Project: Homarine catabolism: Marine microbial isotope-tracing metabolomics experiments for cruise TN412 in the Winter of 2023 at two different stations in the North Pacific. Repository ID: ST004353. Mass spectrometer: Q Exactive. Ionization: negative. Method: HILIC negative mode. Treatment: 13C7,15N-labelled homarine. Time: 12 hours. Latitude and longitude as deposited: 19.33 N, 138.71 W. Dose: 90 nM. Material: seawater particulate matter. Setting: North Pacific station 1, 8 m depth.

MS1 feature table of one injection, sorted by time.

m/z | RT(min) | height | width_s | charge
215.010 | 1.11 | 5.9e4 | 15 | -
213.089 | 1.12 | 1.8e5 | 32 | -
183.067 | 1.12 | 1.5e5 | 19 | -
196.062 | 1.12 | 1.3e5 | 25 | -
143.035 | 1.12 | 1.1e5 | 6 | -
230.105 | 1.12 | 1.1e5 | 7 | -
237.089 | 1.12 | 1.0e5 | 6 | -
191.057 | 1.12 | 6.4e4 | 33 | -
179.093 | 1.12 | 6.0e4 | 19 | -
224.094 | 1.12 | 5.9e4 | 34 | -
108.044 | 1.12 | 5.7e4 | 9 | -
158.054 | 1.12 | 4.9e4 | 4 | -
215.094 | 1.12 | 4.7e4 | 30 | -
152.082 | 1.12 | 4.6e4 | 19 | -
473.283 | 1.12 | 4.6e4 | 17 | -
135.067 | 1.14 | 4.4e5 | 38 | -
174.078 | 1.14 | 2.2e5 | 33 | -
123.067 | 1.14 | 2.2e5 | 11 | -
148.062 | 1.14 | 2.2e5 | 6 | -
108.039 | 1.14 | 1.8e5 | 6 | -
204.089 | 1.14 | 1.7e5 | 10 | -
156.056 | 1.14 | 1.5e5 | 35 | -
117.020 | 1.14 | 1.3e5 | 3 | -
201.089 | 1.14 | 1.0e5 | 18 | -
178.062 | 1.14 | 9.6e4 | 9 | -
155.036 | 1.14 | 9.1e4 | 36 | -
146.046 | 1.14 | 8.9e4 | 12 | -
217.084 | 1.14 | 8.7e4 | 7 | -
187.098 | 1.14 | 8.4e4 | 22 | -
215.105 | 1.14 | 7.9e4 | 9 | -
107.060 | 1.14 | 7.9e4 | 25 | -
255.100 | 1.14 | 7.6e4 | 35 | -
223.073 | 1.14 | 7.6e4 | 23 | -
241.084 | 1.14 | 7.4e4 | 56 | -
231.100 | 1.14 | 7.0e4 | 7 | -
141.066 | 1.14 | 6.9e4 | 6 | -
257.116 | 1.14 | 6.6e4 | 36 | -
172.051 | 1.14 | 6.5e4 | 14 | -
126.030 | 1.14 | 6.2e4 | 27 | -
149.054 | 1.14 | 6.0e4 | 46 | -
240.100 | 1.14 | 5.8e4 | 8 | -
160.087 | 1.14 | 5.4e4 | 38 | -
137.054 | 1.14 | 5.1e4 | 8 | -
93.019 | 1.14 | 5.0e4 | 13 | -
389.871 | 1.15 | 9.3e4 | 16 | -
239.140 | 1.15 | 6.7e4 | 32 | -
114.935 | 1.15 | 4.8e4 | 10 | -
94.979 | 1.17 | 5.4e5 | 7 | -
180.077 | 1.17 | 5.9e4 | 67 | -
68.024 | 1.19 | 4.9e4 | 7 | -
151.050 | 1.20 | 5.9e4 | 18 | -
97.003 | 1.20 | 5.5e4 | 27 | -
71.013 | 1.20 | 5.0e4 | 24 | -
515.831 | 1.23 | 5.7e4 | 15 | -
61.027 | 1.25 | 7.6e4 | 13 | -
121.028 | 1.25 | 7.3e4 | 3 | -
170.996 | 1.25 | 4.7e4 | 43 | -
226.110 | 1.28 | 4.6e4 | 12 | -
108.032 | 1.29 | 5.7e4 | 19 | -
87.008 | 1.29 | 5.7e4 | 14 | -
132.019 | 1.29 | 5.1e4 | 12 | -
429.073 | 1.31 | 6.8e4 | 11 | -
443.089 | 1.31 | 4.6e4 | 8 | -
298.943 | 1.32 | 1.6e5 | 7 | -
110.037 | 1.32 | 4.8e4 | 8 | -
61.998 | 1.34 | 8.6e4 | 12 | -
217.084 | 1.34 | 5.3e4 | 8 | -
351.045 | 1.36 | 3.9e5 | 8 | -
365.061 | 1.36 | 1.5e5 | 9 | -
303.903 | 1.36 | 6.4e4 | 15 | -
76.990 | 1.36 | 5.1e4 | 24 | -
315.064 | 1.37 | 2.3e5 | 7 | -
349.202 | 1.37 | 1.2e5 | 14 | -
331.059 | 1.37 | 9.5e4 | 6 | -
379.076 | 1.37 | 8.5e4 | 11 | -
172.070 | 1.39 | 6.4e4 | 7 | -
301.048 | 1.40 | 3.3e5 | 8 | -
445.212 | 1.40 | 7.0e4 | 12 | -
131.060 | 1.40 | 5.9e4 | 6 | -
206.950 | 1.40 | 5.7e4 | 9 | -
287.033 | 1.42 | 1.3e5 | 7 | -
283.907 | 1.42 | 5.0e4 | 9 | -
239.129 | 1.43 | 6.4e4 | 5 | -
149.071 | 1.43 | 5.4e4 | 33 | -
111.055 | 1.45 | 5.4e5 | 69 | -
76.987 | 1.45 | 3.8e5 | 8 | -
97.040 | 1.45 | 3.2e5 | 44 | -
165.077 | 1.45 | 1.7e5 | 20 | -
139.050 | 1.45 | 1.2e5 | 26 | -
72.992 | 1.45 | 9.2e4 | 15 | -
159.030 | 1.45 | 7.9e4 | 9 | -
148.112 | 1.45 | 7.7e4 | 28 | -
164.057 | 1.45 | 6.3e4 | 7 | -
252.100 | 1.45 | 5.1e4 | 15 | -
134.035 | 1.46 | 4.9e5 | 9 | -
309.171 | 1.46 | 1.6e5 | 13 | -
387.170 | 1.46 | 1.4e5 | 9 | -
178.073 | 1.46 | 7.4e4 | 18 | -
251.051 | 1.46 | 6.8e4 | 7 | -
335.187 | 1.46 | 6.6e4 | 15 | -
148.070 | 1.46 | 6.6e4 | 13 | -
227.202 | 1.46 | 4.6e4 | 14 | -
237.035 | 1.48 | 3.3e5 | 7 | -
293.176 | 1.49 | 5.0e5 | 11 | 1
61.001 | 1.49 | 2.4e5 | 13 | -
212.017 | 1.49 | 8.0e4 | 29 | -
215.104 | 1.49 | 6.5e4 | 15 | -
95.979 | 1.49 | 4.8e4 | 9 | -
199.170 | 1.51 | 2.2e5 | 11 | -
141.000 | 1.51 | 1.7e5 | 22 | -
203.013 | 1.51 | 8.3e4 | 7 | -
61.027 | 1.51 | 6.3e4 | 15 | -
283.630 | 1.51 | 6.0e4 | 23 | -
313.181 | 1.51 | 5.8e4 | 7 | -
96.987 | 1.51 | 4.9e4 | 19 | -
214.080 | 1.53 | 2.6e5 | 21 | -
215.093 | 1.53 | 6.1e4 | 19 | -
242.105 | 1.53 | 5.3e4 | 27 | -
215.074 | 1.54 | 3.1e5 | 20 | -
401.088 | 1.54 | 1.0e5 | 12 | -
61.017 | 1.54 | 9.6e4 | 9 | -
61.027 | 1.54 | 7.6e4 | 27 | -
211.277 | 1.54 | 6.9e4 | 15 | -
283.637 | 1.54 | 6.3e4 | 45 | -
61.001 | 1.56 | 4.4e5 | 108 | -
179.071 | 1.56 | 1.3e5 | 7 | -
329.128 | 1.56 | 1.1e5 | 9 | -
212.132 | 1.56 | 7.5e4 | 26 | -
162.982 | 1.57 | 2.0e5 | 6 | -
118.992 | 1.57 | 1.5e5 | 4 | -
117.020 | 1.57 | 1.1e5 | 21 | -
119.010 | 1.57 | 8.9e4 | 5 | -
229.084 | 1.57 | 8.3e4 | 29 | -
185.154 | 1.57 | 7.7e4 | 8 | -
125.071 | 1.57 | 7.0e4 | 45 | -
170.072 | 1.57 | 6.5e4 | 15 | -
122.054 | 1.57 | 5.5e4 | 46 | -
66.017 | 1.57 | 4.7e4 | 27 | -
63.999 | 1.59 | 7.6e4 | 162 | -
212.876 | 1.59 | 4.8e4 | 11 | -
100.984 | 1.61 | 5.7e5 | 27 | -
164.057 | 1.61 | 6.2e4 | 9 | -
187.098 | 1.61 | 6.1e4 | 8 | -
170.046 | 1.61 | 4.9e4 | 20 | -
171.138 | 1.62 | 5.3e5 | 10 | 1
225.113 | 1.62 | 1.0e5 | 6 | -
363.182 | 1.62 | 5.0e4 | 14 | -
87.044 | 1.64 | 2.3e5 | 46 | -
196.170 | 1.64 | 8.6e4 | 16 | -
165.040 | 1.64 | 8.5e4 | 10 | -
160.070 | 1.64 | 6.7e4 | 38 | -
114.935 | 1.64 | 6.5e4 | 24 | -
159.030 | 1.64 | 6.2e4 | 35 | -
175.098 | 1.64 | 5.8e4 | 31 | -
251.105 | 1.64 | 5.5e4 | 14 | -
80.916 | 1.64 | 4.7e4 | 50 | -
173.005 | 1.65 | 1.7e5 | 7 | -
173.118 | 1.65 | 1.5e5 | 6 | -
73.016 | 1.65 | 7.6e4 | 63 | -
313.145 | 1.65 | 7.5e4 | 14 | -
115.050 | 1.65 | 6.9e4 | 41 | -
347.187 | 1.65 | 6.5e4 | 24 | -
179.093 | 1.65 | 6.4e4 | 27 | -
333.207 | 1.65 | 5.0e4 | 10 | -
135.038 | 1.65 | 4.8e4 | 13 | -
226.109 | 1.65 | 4.6e4 | 11 | -
116.024 | 1.67 | 2.6e5 | 53 | -
187.073 | 1.67 | 1.0e5 | 25 | -
61.036 | 1.67 | 8.3e4 | 22 | -
193.073 | 1.67 | 7.0e4 | 21 | -
119.060 | 1.68 | 2.6e5 | 25 | -
158.072 | 1.68 | 1.4e5 | 26 | -
255.100 | 1.68 | 1.0e5 | 6 | -
199.043 | 1.68 | 9.8e4 | 6 | -
205.073 | 1.68 | 9.0e4 | 5 | -
405.177 | 1.68 | 6.7e4 | 5 | -
224.094 | 1.68 | 6.5e4 | 21 | -
187.081 | 1.68 | 6.2e4 | 13 | -
110.071 | 1.68 | 5.9e4 | 12 | -
158.035 | 1.68 | 5.8e4 | 19 | -
223.073 | 1.68 | 5.7e4 | 47 | -
119.048 | 1.68 | 5.5e4 | 6 | -
241.085 | 1.68 | 4.7e4 | 7 | -
129.015 | 1.70 | 1.3e5 | 5 | -
170.996 | 1.70 | 5.3e4 | 17 | -
199.097 | 1.71 | 1.5e5 | 7 | -
191.107 | 1.71 | 8.5e4 | 8 | -
225.007 | 1.71 | 5.6e4 | 7 | -
170.072 | 1.71 | 5.2e4 | 5 | -
61.003 | 1.73 | 1.2e5 | 16 | -
87.008 | 1.73 | 5.2e4 | 18 | -
177.091 | 1.74 | 9.7e4 | 8 | -
139.062 | 1.74 | 5.6e4 | 15 | -
93.019 | 1.74 | 5.0e4 | 14 | -
271.086 | 1.76 | 5.9e4 | 7 | -
149.054 | 1.76 | 5.8e4 | 29 | -
319.140 | 1.79 | 5.2e5 | 8 | -
173.022 | 1.79 | 1.6e5 | 7 | -
252.100 | 1.79 | 6.2e4 | 36 | -
179.034 | 1.81 | 1.4e5 | 7 | -
61.037 | 1.81 | 5.2e4 | 7 | -
329.176 | 1.82 | 6.0e4 | 26 | -
178.073 | 1.82 | 4.7e4 | 6 | -
71.013 | 1.84 | 8.2e4 | 19 | -
216.965 | 1.84 | 7.8e4 | 6 | -
122.054 | 1.84 | 6.5e4 | 23 | -
320.144 | 1.84 | 6.5e4 | 6 | -
160.084 | 1.84 | 5.8e4 | 6 | -
203.057 | 1.84 | 5.2e4 | 8 | -
95.979 | 1.84 | 4.7e4 | 13 | -
214.968 | 1.85 | 2.1e5 | 7 | -
165.019 | 1.85 | 8.1e4 | 8 | -
163.076 | 1.85 | 5.6e4 | 7 | -
108.045 | 1.85 | 5.4e4 | 97 | -
140.977 | 1.85 | 5.2e4 | 12 | -
61.017 | 1.87 | 2.8e5 | 6 | -
185.082 | 1.87 | 1.9e5 | 8 | -
61.018 | 1.87 | 1.4e5 | 7 | -
117.091 | 1.87 | 9.1e4 | 19 | -
134.054 | 1.87 | 5.7e4 | 61 | -
211.912 | 1.87 | 5.3e4 | 4 | -
375.167 | 1.87 | 4.8e4 | 9 | -
176.093 | 1.88 | 6.2e4 | 17 | -
153.091 | 1.88 | 5.2e4 | 8 | -
182.047 | 1.88 | 5.2e4 | 43 | -
165.091 | 1.88 | 4.9e4 | 7 | -
129.045 | 1.88 | 4.7e4 | 6 | -
192.089 | 1.88 | 4.7e4 | 25 | -
217.084 | 1.88 | 4.7e4 | 15 | -
197.082 | 1.90 | 4.3e5 | 7 | -
189.089 | 1.90 | 5.5e4 | 40 | -
132.039 | 1.90 | 4.8e4 | 33 | -
214.081 | 1.91 | 1.5e5 | 12 | -
151.039 | 1.91 | 6.6e4 | 19 | -
435.188 | 1.91 | 5.0e4 | 12 | -
176.843 | 1.93 | 2.3e5 | 6 | -
392.847 | 1.93 | 1.8e5 | 6 | -
157.010 | 1.93 | 1.7e5 | 5 | -
604.852 | 1.93 | 1.6e5 | 5 | -
606.851 | 1.93 | 1.6e5 | 5 | -
383.881 | 1.93 | 1.5e5 | 6 | -
180.840 | 1.93 | 1.5e5 | 5 | -
178.842 | 1.93 | 1.5e5 | 5 | -
390.848 | 1.93 | 1.4e5 | 5 | -
419.208 | 1.93 | 1.3e5 | 10 | -
381.882 | 1.93 | 1.3e5 | 6 | -
167.877 | 1.93 | 1.2e5 | 5 | -
206.046 | 1.93 | 9.8e4 | 38 | -
169.877 | 1.93 | 7.7e4 | 6 | -
394.844 | 1.93 | 7.7e4 | 5 | -
347.886 | 1.93 | 6.5e4 | 11 | -
72.992 | 1.93 | 5.3e4 | 17 | -
61.002 | 1.94 | 1.8e5 | 15 | -
291.161 | 1.94 | 1.4e5 | 12 | -
135.044 | 1.94 | 6.8e4 | 11 | -
145.983 | 1.94 | 4.8e4 | 14 | -
225.077 | 1.96 | 9.6e4 | 9 | -
129.091 | 1.97 | 2.8e5 | 7 | -
242.176 | 2.00 | 1.8e5 | 8 | -
329.125 | 2.00 | 6.8e4 | 7 | -
100.984 | 2.02 | 4.4e5 | 7 | -
112.985 | 2.02 | 6.9e4 | 6 | -
145.086 | 2.03 | 8.4e4 | 9 | -
227.105 | 2.03 | 7.0e4 | 31 | -
154.061 | 2.03 | 5.8e4 | 45 | -
141.066 | 2.03 | 5.4e4 | 24 | -
61.027 | 2.05 | 9.3e4 | 48 | -
289.145 | 2.05 | 6.2e4 | 5 | -
100.984 | 2.06 | 4.2e5 | 19 | -
76.987 | 2.08 | 2.2e5 | 13 | -
117.045 | 2.08 | 1.4e5 | 15 | -
103.029 | 2.08 | 8.2e4 | 15 | -
89.023 | 2.08 | 6.3e4 | 19 | -
123.030 | 2.08 | 6.1e4 | 9 | -
158.035 | 2.08 | 5.9e4 | 54 | -
135.038 | 2.08 | 5.8e4 | 14 | -
64.018 | 2.08 | 5.7e4 | 21 | -
227.092 | 2.09 | 5.1e5 | 10 | 1
199.098 | 2.09 | 5.1e4 | 16 | -
108.032 | 2.09 | 5.0e4 | 26 | -
193.108 | 2.11 | 1.9e5 | 5 | -
105.055 | 2.11 | 1.3e5 | 7 | -
179.034 | 2.11 | 7.3e4 | 5 | -
171.102 | 2.13 | 1.6e5 | 20 | -
224.985 | 2.13 | 1.6e5 | 6 | -
152.082 | 2.13 | 6.1e4 | 15 | -
219.088 | 2.13 | 5.0e4 | 4 | -
110.035 | 2.14 | 5.6e5 | 45 | -
300.182 | 2.14 | 8.1e4 | 10 | -
112.051 | 2.14 | 6.2e4 | 34 | -
139.062 | 2.14 | 5.4e4 | 22 | -
199.007 | 2.16 | 1.1e5 | 6 | -
154.087 | 2.16 | 8.7e4 | 14 | -
255.087 | 2.16 | 5.5e4 | 6 | -
124.059 | 2.16 | 5.4e4 | 27 | -
115.039 | 2.16 | 5.0e4 | 8 | -
119.048 | 2.17 | 4.9e4 | 28 | -
179.038 | 2.19 | 1.4e5 | 5 | -
138.019 | 2.19 | 1.3e5 | 8 | -
137.023 | 2.19 | 1.2e5 | 5 | -
129.055 | 2.19 | 7.6e4 | 10 | -
110.035 | 2.20 | 4.3e5 | 7 | -
375.130 | 2.20 | 9.2e4 | 12 | -
283.119 | 2.20 | 7.3e4 | 10 | -
151.039 | 2.20 | 6.6e4 | 15 | -
151.050 | 2.20 | 6.5e4 | 41 | -
187.098 | 2.20 | 6.1e4 | 25 | -
178.073 | 2.20 | 6.0e4 | 8 | -
164.065 | 2.20 | 5.7e4 | 9 | -
72.992 | 2.20 | 5.2e4 | 5 | -
149.060 | 2.22 | 5.1e5 | 6 | 1
211.097 | 2.22 | 7.1e4 | 12 | -
74.990 | 2.23 | 3.3e5 | 6 | -
92.021 | 2.23 | 1.5e5 | 6 | -
121.029 | 2.23 | 1.1e5 | 6 | -
284.268 | 2.23 | 1.1e5 | 95 | -
93.000 | 2.23 | 8.7e4 | 4 | -
93.018 | 2.23 | 7.8e4 | 6 | -
171.012 | 2.25 | 3.5e5 | 5 | -
98.955 | 2.25 | 3.3e5 | 5 | -
287.129 | 2.25 | 1.0e5 | 8 | -
225.161 | 2.25 | 8.9e4 | 7 | -
199.170 | 2.25 | 4.8e4 | 38 | -
215.093 | 2.26 | 8.8e4 | 11 | -
163.039 | 2.26 | 7.4e4 | 6 | -
93.028 | 2.26 | 6.5e4 | 33 | -
71.013 | 2.26 | 5.8e4 | 26 | -
87.008 | 2.26 | 5.6e4 | 34 | -
305.124 | 2.28 | 2.0e5 | 6 | -
172.070 | 2.28 | 7.9e4 | 10 | -
241.072 | 2.28 | 7.8e4 | 10 | -
66.017 | 2.28 | 6.0e4 | 11 | -
214.109 | 2.28 | 5.0e4 | 25 | -
119.043 | 2.28 | 5.0e4 | 24 | -
89.023 | 2.28 | 5.0e4 | 23 | -
99.055 | 2.28 | 4.9e4 | 40 | -
146.024 | 2.28 | 4.6e4 | 50 | -
199.105 | 2.29 | 4.4e5 | 5 | 2
131.070 | 2.29 | 2.6e5 | 4 | -
245.103 | 2.29 | 2.2e5 | 4 | -
157.086 | 2.29 | 1.6e5 | 5 | -
349.202 | 2.29 | 1.4e5 | 7 | -
143.070 | 2.29 | 1.1e5 | 5 | -
207.102 | 2.29 | 6.9e4 | 4 | -
379.116 | 2.29 | 6.8e4 | 5 | -
139.006 | 2.29 | 6.7e4 | 7 | -
243.087 | 2.29 | 5.8e4 | 4 | -
387.218 | 2.29 | 4.7e4 | 5 | -
237.124 | 2.31 | 5.4e5 | 5 | 1
98.955 | 2.31 | 4.9e5 | 5 | -
431.244 | 2.31 | 4.4e5 | 5 | 1
215.118 | 2.31 | 4.2e5 | 5 | 2
398.210 | 2.31 | 3.3e5 | 5 | 1
199.061 | 2.31 | 1.6e5 | 5 | -
160.070 | 2.31 | 4.8e4 | 17 | -
101.060 | 2.34 | 2.6e5 | 7 | -
72.992 | 2.35 | 5.4e4 | 15 | -
100.984 | 2.38 | 3.7e5 | 113 | -
76.990 | 2.40 | 6.8e4 | 24 | -
208.612 | 2.40 | 5.7e4 | 6 | -
115.039 | 2.40 | 5.1e4 | 19 | -
417.229 | 2.44 | 6.7e4 | 20 | -
163.070 | 2.44 | 4.8e4 | 10 | -
208.110 | 2.46 | 1.9e5 | 19 | -
75.993 | 2.48 | 6.5e4 | 32 | -
209.045 | 2.49 | 1.1e5 | 15 | -
179.093 | 2.49 | 5.6e4 | 35 | -
252.100 | 2.49 | 5.0e4 | 38 | -
180.077 | 2.49 | 4.9e4 | 44 | -
187.081 | 2.49 | 4.7e4 | 8 | -
122.035 | 2.51 | 4.3e5 | 47 | -
265.129 | 2.51 | 1.1e5 | 14 | -
164.065 | 2.51 | 7.5e4 | 50 | -
151.039 | 2.51 | 5.7e4 | 8 | -
90.970 | 2.51 | 5.2e4 | 29 | -
139.062 | 2.52 | 5.5e4 | 10 | -
119.043 | 2.52 | 5.0e4 | 8 | -
214.081 | 2.54 | 1.6e5 | 34 | -
129.091 | 2.54 | 4.7e4 | 9 | -
312.902 | 2.55 | 6.1e4 | 37 | -
160.070 | 2.55 | 4.8e4 | 32 | -
148.112 | 2.58 | 5.3e4 | 16 | -
378.874 | 2.58 | 4.6e4 | 11 | -
116.927 | 2.60 | 1.4e5 | 103 | -
226.073 | 2.60 | 4.7e4 | 33 | -
122.054 | 2.63 | 6.1e4 | 27 | -
126.030 | 2.63 | 5.0e4 | 30 | -
189.089 | 2.64 | 6.8e4 | 31 | -
251.105 | 2.64 | 6.3e4 | 49 | -
162.902 | 2.64 | 5.9e4 | 6 | -
97.003 | 2.66 | 4.7e4 | 36 | -
80.964 | 2.67 | 4.1e5 | 25 | -
122.035 | 2.69 | 5.2e5 | 7 | -
131.061 | 2.69 | 7.4e4 | 19 | -
205.073 | 2.69 | 5.8e4 | 49 | -
152.082 | 2.69 | 5.7e4 | 29 | -
192.089 | 2.69 | 5.7e4 | 20 | -
117.020 | 2.70 | 1.0e5 | 22 | -
124.059 | 2.70 | 5.7e4 | 39 | -
141.066 | 2.70 | 5.2e4 | 51 | -
